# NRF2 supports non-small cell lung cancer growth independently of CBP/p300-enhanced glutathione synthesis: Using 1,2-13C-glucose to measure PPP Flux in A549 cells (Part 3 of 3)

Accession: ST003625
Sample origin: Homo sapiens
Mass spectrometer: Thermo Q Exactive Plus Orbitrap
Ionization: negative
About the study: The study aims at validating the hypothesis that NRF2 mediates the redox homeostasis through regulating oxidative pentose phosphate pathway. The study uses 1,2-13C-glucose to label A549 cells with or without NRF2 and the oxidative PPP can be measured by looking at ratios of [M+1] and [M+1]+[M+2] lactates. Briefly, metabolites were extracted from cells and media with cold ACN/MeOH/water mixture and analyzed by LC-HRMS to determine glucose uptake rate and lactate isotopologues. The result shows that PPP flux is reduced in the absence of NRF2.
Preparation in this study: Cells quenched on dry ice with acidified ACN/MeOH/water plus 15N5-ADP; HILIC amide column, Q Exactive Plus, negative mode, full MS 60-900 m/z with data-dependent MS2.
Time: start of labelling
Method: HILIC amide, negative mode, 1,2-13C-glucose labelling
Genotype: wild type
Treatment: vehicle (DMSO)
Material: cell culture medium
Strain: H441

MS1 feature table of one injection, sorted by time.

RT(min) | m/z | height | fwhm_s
4.42 | 364.070 | 2.4e5 | 2
4.42 | 88.987 | 2.3e5 | 18
4.42 | 376.556 | 9.5e4 | 10
4.42 | 557.092 | 8.8e4 | 8
4.42 | 237.871 | 7.8e4 | 7
4.42 | 410.585 | 1.2e5 | 13
4.42 | 121.024 | 1.0e5 | 2
4.42 | 343.069 | 7.7e4 | 9
4.42 | 216.899 | 7.2e4 | 5
4.43 | 418.077 | 1.3e5 | 13
4.43 | 248.846 | 1.2e5 | 8
4.43 | 156.981 | 1.1e5 | 4
4.43 | 105.954 | 9.3e4 | 6
4.43 | 433.068 | 8.1e4 | 5
4.43 | 370.731 | 7.6e4 | 9
4.43 | 375.553 | 9.3e5 | 6
4.43 | 123.901 | 7.7e5 | 9
4.43 | 248.986 | 1.5e5 | 4
4.43 | 155.007 | 8.2e4 | 3
4.44 | 355.557 | 1.5e5 | 5
4.44 | 131.034 | 9.0e4 | 12
4.44 | 126.055 | 8.0e4 | 3
4.45 | 376.055 | 3.1e5 | 6
4.45 | 378.720 | 8.9e4 | 3
4.45 | 121.023 | 7.3e4 | 4
4.46 | 125.899 | 2.8e5 | 3
4.46 | 141.070 | 2.1e5 | 5
4.46 | 343.059 | 2.1e5 | 15
4.46 | 364.056 | 1.8e5 | 2
4.46 | 249.100 | 1.2e5 | 4
4.46 | 164.079 | 8.3e4 | 5
4.46 | 417.073 | 4.5e5 | 16
4.46 | 143.020 | 2.2e5 | 2
4.46 | 343.046 | 1.6e5 | 11
4.46 | 381.734 | 1.2e5 | 2
4.46 | 260.976 | 8.5e4 | 20
4.46 | 213.982 | 7.9e4 | 8
4.46 | 165.514 | 7.7e4 | 7
4.46 | 284.056 | 1.4e5 | 8
4.47 | 242.705 | 2.1e5 | 4
4.47 | 143.020 | 1.8e5 | 1
4.47 | 730.132 | 1.2e5 | 7
4.47 | 82.040 | 7.6e4 | 19
4.48 | 171.873 | 1.0e5 | 11
4.48 | 565.614 | 8.0e4 | 4
4.48 | 312.023 | 8.7e4 | 21
4.49 | 125.899 | 2.2e5 | 1
4.49 | 419.089 | 1.9e5 | 13
4.49 | 573.105 | 1.3e5 | 8
4.49 | 137.035 | 9.7e4 | 13
4.49 | 203.022 | 1.4e5 | 25
4.49 | 143.915 | 1.0e5 | 19
4.49 | 371.727 | 9.7e4 | 7
4.49 | 234.872 | 7.5e4 | 9
4.50 | 125.899 | 2.7e5 | 1
4.50 | 364.549 | 2.2e5 | 2
4.50 | 376.406 | 1.7e5 | 6
4.50 | 143.020 | 1.5e5 | 1
4.50 | 180.006 | 1.4e5 | 4
4.50 | 85.998 | 1.1e5 | 12
4.50 | 361.020 | 1.7e5 | 5
4.50 | 248.847 | 1.1e5 | 8
4.51 | 117.927 | 8.8e5 | 8
4.51 | 253.217 | 7.6e4 | 18
4.51 | 371.058 | 2.6e5 | 7
4.51 | 217.011 | 1.7e5 | 3
4.51 | 95.024 | 8.5e4 | 10
4.52 | 184.009 | 8.8e4 | 23
4.52 | 378.386 | 9.5e4 | 10
4.53 | 117.927 | 8.9e5 | 2
4.53 | 125.899 | 2.7e5 | 1
4.53 | 416.413 | 1.7e5 | 8
4.53 | 127.000 | 6.8e5 | 6
4.53 | 364.046 | 3.9e5 | 7
4.53 | 248.986 | 1.5e5 | 4
4.53 | 370.869 | 7.4e4 | 9
4.53 | 125.899 | 3.2e5 | 1
4.53 | 115.920 | 1.3e5 | 26
4.53 | 372.569 | 1.0e5 | 5
4.53 | 109.039 | 1.0e5 | 13
4.53 | 381.881 | 9.7e4 | 20
4.53 | 565.113 | 8.7e4 | 7
4.53 | 102.018 | 7.2e4 | 5
4.54 | 125.042 | 7.1e5 | 17
4.54 | 178.972 | 2.7e5 | 26
4.54 | 371.393 | 2.0e5 | 9
4.54 | 141.070 | 1.5e5 | 3
4.54 | 249.101 | 1.1e5 | 7
4.54 | 165.021 | 8.1e4 | 6
4.54 | 298.060 | 8.1e4 | 11
4.54 | 358.944 | 7.7e4 | 17
4.54 | 217.107 | 7.3e4 | 7
4.54 | 155.064 | 7.1e4 | 3
4.54 | 166.022 | 2.4e5 | 80
4.54 | 310.036 | 2.3e5 | 19
4.54 | 130.991 | 1.8e5 | 11
4.54 | 364.549 | 1.7e5 | 6
4.54 | 248.963 | 1.5e5 | 18
4.54 | 103.002 | 1.4e5 | 35
4.54 | 129.018 | 1.1e5 | 32
4.54 | 121.040 | 1.0e5 | 13
4.55 | 240.870 | 9.4e4 | 16
4.55 | 504.759 | 8.4e4 | 3
4.55 | 409.075 | 7.9e4 | 3
4.55 | 356.049 | 4.0e5 | 17
4.55 | 416.747 | 1.6e5 | 5
4.55 | 140.962 | 1.4e5 | 3
4.55 | 407.081 | 1.3e5 | 7
4.55 | 130.930 | 8.7e4 | 7
4.55 | 573.606 | 7.9e4 | 10
4.56 | 89.023 | 3.1e5 | 94
4.56 | 372.068 | 1.9e5 | 3
4.56 | 174.992 | 1.9e5 | 78
4.56 | 143.020 | 1.7e5 | 5
4.56 | 362.733 | 1.3e5 | 4
4.56 | 199.097 | 8.3e4 | 3
4.56 | 127.075 | 7.3e4 | 13
4.56 | 66.008 | 7.2e4 | 17
4.56 | 125.899 | 2.7e5 | 2
4.57 | 141.011 | 1.3e5 | 3
4.57 | 407.416 | 1.1e5 | 5
4.57 | 544.102 | 7.8e4 | 9
4.57 | 117.927 | 9.7e5 | 3
4.57 | 370.730 | 8.3e4 | 5
4.57 | 505.092 | 8.3e4 | 10
4.57 | 237.871 | 7.2e4 | 3
4.58 | 356.551 | 1.7e5 | 10
4.58 | 141.070 | 1.3e5 | 4
4.58 | 123.055 | 1.1e5 | 31
4.58 | 122.023 | 7.2e4 | 8
4.58 | 217.011 | 1.1e5 | 2
4.58 | 116.968 | 7.2e4 | 7
4.59 | 269.249 | 1.2e5 | 42
4.59 | 78.958 | 6.0e5 | 49
4.59 | 125.899 | 2.7e5 | 2
4.59 | 209.040 | 1.2e5 | 3
4.59 | 267.030 | 8.4e4 | 12
4.60 | 376.045 | 8.8e5 | 7
4.60 | 155.007 | 8.5e4 | 5
4.60 | 731.116 | 8.3e4 | 5
4.60 | 387.036 | 7.6e4 | 6
4.60 | 250.361 | 6.5e5 | 7
4.60 | 565.605 | 2.9e5 | 8
4.60 | 244.357 | 2.4e5 | 2
4.60 | 377.737 | 8.3e4 | 5
4.60 | 576.596 | 7.6e4 | 3
4.60 | 184.714 | 7.6e4 | 1
4.61 | 237.030 | 4.9e5 | 7
4.61 | 269.026 | 1.1e5 | 6
4.61 | 127.000 | 4.7e5 | 22
4.61 | 125.899 | 2.5e5 | 2
4.61 | 189.040 | 1.0e5 | 27
4.61 | 368.058 | 8.4e4 | 9
4.61 | 161.913 | 8.2e4 | 15
4.61 | 120.021 | 1.4e6 | 2
4.61 | 376.734 | 7.2e5 | 10
4.61 | 116.933 | 4.3e5 | 11
4.61 | 228.704 | 1.3e5 | 7
4.61 | 196.909 | 1.1e5 | 5
4.62 | 311.020 | 4.0e5 | 25
4.62 | 376.547 | 3.6e5 | 6
4.62 | 384.061 | 3.0e5 | 5
4.62 | 184.380 | 2.5e5 | 2
4.62 | 566.107 | 2.0e5 | 8
4.62 | 343.561 | 1.2e5 | 9
4.62 | 248.847 | 1.1e5 | 6
4.62 | 141.010 | 1.1e5 | 15
4.62 | 176.842 | 8.1e4 | 40
4.62 | 277.576 | 7.2e4 | 7
4.62 | 237.364 | 2.5e5 | 5
4.62 | 378.564 | 1.1e5 | 8
4.62 | 354.086 | 9.0e4 | 3
4.62 | 222.366 | 9.0e4 | 6
4.63 | 243.702 | 2.7e5 | 8
4.63 | 424.081 | 1.0e5 | 8
4.63 | 250.695 | 3.2e5 | 5
4.63 | 228.370 | 2.6e5 | 8
4.63 | 213.707 | 1.6e5 | 6
4.63 | 217.011 | 1.4e5 | 2
4.63 | 95.980 | 8.1e4 | 6
4.64 | 366.057 | 7.7e5 | 8
4.64 | 377.069 | 5.0e5 | 7
4.64 | 295.018 | 1.4e5 | 6
4.64 | 248.986 | 1.4e5 | 2
4.64 | 321.064 | 1.2e5 | 12
4.64 | 277.074 | 1.5e5 | 6
4.64 | 384.730 | 1.2e5 | 5
4.64 | 255.079 | 1.1e5 | 2
4.64 | 544.102 | 8.5e4 | 4
4.65 | 125.899 | 2.9e5 | 1
4.65 | 244.357 | 1.2e5 | 2
4.66 | 125.899 | 2.5e5 | 1
4.66 | 141.071 | 7.7e4 | 2
4.67 | 125.042 | 5.2e5 | 30
4.67 | 141.069 | 1.0e5 | 6
4.67 | 249.100 | 1.0e5 | 4
4.67 | 505.422 | 8.4e4 | 6
4.67 | 116.968 | 7.4e4 | 12
4.68 | 116.933 | 4.8e5 | 3
4.68 | 276.941 | 1.1e5 | 27
